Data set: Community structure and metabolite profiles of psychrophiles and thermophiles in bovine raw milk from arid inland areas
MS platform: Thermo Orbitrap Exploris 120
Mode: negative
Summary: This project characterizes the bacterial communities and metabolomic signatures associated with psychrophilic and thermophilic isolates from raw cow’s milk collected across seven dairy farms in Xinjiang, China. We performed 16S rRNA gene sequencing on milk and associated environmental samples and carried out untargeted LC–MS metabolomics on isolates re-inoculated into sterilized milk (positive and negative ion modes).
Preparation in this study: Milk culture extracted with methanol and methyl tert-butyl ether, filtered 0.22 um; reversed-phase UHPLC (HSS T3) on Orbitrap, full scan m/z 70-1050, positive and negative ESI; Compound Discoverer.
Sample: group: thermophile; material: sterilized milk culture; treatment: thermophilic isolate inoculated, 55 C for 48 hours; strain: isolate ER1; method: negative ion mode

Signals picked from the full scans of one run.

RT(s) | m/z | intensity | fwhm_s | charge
391 | 623.2579 | 5.5e4 | 2 | -
391 | 708.1503 | 5.5e4 | 11 | -
391 | 705.4718 | 5.3e4 | 30 | -
391 | 762.4031 | 5.2e4 | 3 | -
391 | 533.3153 | 4.4e4 | 3 | -
391 | 187.0977 | 4.2e4 | 4 | -
391 | 669.4504 | 5.4e4 | 5 | -
391 | 483.3280 | 5.2e4 | 4 | -
391 | 707.4881 | 5.0e4 | 2 | -
391 | 403.3067 | 4.5e4 | 4 | -
391 | 907.1687 | 7.1e4 | 2 | -
391 | 600.1502 | 6.5e4 | 2 | -
391 | 671.0825 | 4.9e4 | 4 | -
391 | 989.1262 | 4.7e4 | 3 | -
392 | 497.3642 | 1.7e5 | 6 | 1
392 | 121.0296 | 6.9e4 | 16 | -
392 | 294.8314 | 6.4e4 | 22 | -
392 | 220.0836 | 6.2e4 | 15 | -
392 | 717.0814 | 5.8e4 | 4 | -
392 | 503.3956 | 5.4e4 | 3 | -
392 | 271.2281 | 1.8e5 | 6 | 1
392 | 934.1860 | 1.7e5 | 4 | -
392 | 447.0837 | 1.5e5 | 33 | -
392 | 565.3483 | 1.0e5 | 20 | -
392 | 101.9121 | 6.0e4 | 3 | -
392 | 702.5103 | 4.7e4 | 5 | -
392 | 482.3334 | 4.3e4 | 3 | -
392 | 519.2584 | 4.0e4 | 3 | -
392 | 296.2315 | 8.2e4 | 9 | -
392 | 940.7339 | 5.5e4 | 3 | -
392 | 774.0555 | 5.3e4 | 2 | -
392 | 645.3803 | 9.0e4 | 24 | -
392 | 998.1985 | 8.5e4 | 3 | -
392 | 571.1122 | 5.8e4 | 13 | -
392 | 445.0851 | 5.0e4 | 2 | -
393 | 837.0667 | 1.3e5 | 2 | -
393 | 841.1798 | 1.1e5 | 4 | -
393 | 519.0669 | 4.7e4 | 2 | -
393 | 548.3990 | 1.1e5 | 1 | -
393 | 839.0614 | 8.2e4 | 3 | -
393 | 712.6109 | 4.4e4 | 2 | -
393 | 415.3223 | 4.3e4 | 2 | -
393 | 109.0247 | 5.7e4 | 2 | -
393 | 721.5037 | 5.3e4 | 4 | -
393 | 859.6237 | 5.2e4 | 8 | -
394 | 905.1915 | 1.4e5 | 3 | -
394 | 664.1610 | 7.0e4 | 2 | -
394 | 100.9611 | 6.2e4 | 3 | -
394 | 971.1804 | 5.7e4 | 3 | -
394 | 633.1679 | 5.0e4 | 3 | -
394 | 738.5071 | 4.3e4 | 2 | -
394 | 903.0749 | 7.3e4 | 2 | -
394 | 283.2280 | 6.9e4 | 4 | -
394 | 138.0198 | 5.2e4 | 2 | -
394 | 137.8920 | 1.6e5 | 25 | -
394 | 901.0821 | 1.2e5 | 2 | -
394 | 441.2053 | 9.0e4 | 3 | -
394 | 529.1426 | 7.1e4 | 2 | -
394 | 307.1225 | 7.1e4 | 4 | -
394 | 607.4231 | 4.3e4 | 2 | -
394 | 614.1450 | 1.7e5 | 29 | -
394 | 531.4465 | 8.2e4 | 2 | -
394 | 984.2195 | 6.9e4 | 1 | -
394 | 477.3048 | 6.5e4 | 1 | -
394 | 833.6639 | 5.7e4 | 2 | -
394 | 244.9855 | 5.5e4 | 11 | -
394 | 397.3323 | 5.3e4 | 3 | -
394 | 770.5777 | 4.8e4 | 3 | -
394 | 575.4723 | 4.3e4 | 2 | -
395 | 403.2643 | 1.1e5 | 8 | -
395 | 707.4881 | 5.3e4 | 4 | -
395 | 581.0145 | 5.2e4 | 3 | -
395 | 569.3086 | 4.5e4 | 8 | -
395 | 767.5444 | 3.9e4 | 4 | -
395 | 969.2038 | 1.0e5 | 4 | -
395 | 886.1662 | 8.2e4 | 2 | -
395 | 719.2455 | 6.2e4 | 5 | -
395 | 519.3912 | 6.2e4 | 2 | -
395 | 138.8902 | 4.7e4 | 2 | -
395 | 339.2905 | 8.1e4 | 6 | -
395 | 509.1701 | 6.5e4 | 15 | -
395 | 405.2679 | 5.0e4 | 7 | -
395 | 398.3721 | 4.4e4 | 2 | -
396 | 297.0474 | 1.9e5 | 3 | -
396 | 518.3890 | 9.1e4 | 2 | -
396 | 693.1343 | 7.6e4 | 21 | -
396 | 674.5148 | 6.0e4 | 6 | -
396 | 115.9208 | 5.8e4 | 2 | -
396 | 965.0871 | 6.6e4 | 2 | -
396 | 950.1789 | 6.2e4 | 3 | -
396 | 669.4513 | 5.4e4 | 6 | -
396 | 647.1580 | 5.2e4 | 3 | -
396 | 611.1617 | 6.9e4 | 10 | -
396 | 464.3120 | 6.8e4 | 19 | -
396 | 172.9580 | 5.0e4 | 3 | -
396 | 708.1500 | 4.6e4 | 3 | -
396 | 525.0938 | 4.6e4 | 1 | -
396 | 187.0978 | 4.3e4 | 3 | -
396 | 600.1499 | 3.9e4 | 3 | -
397 | 471.3482 | 1.1e5 | 3 | -
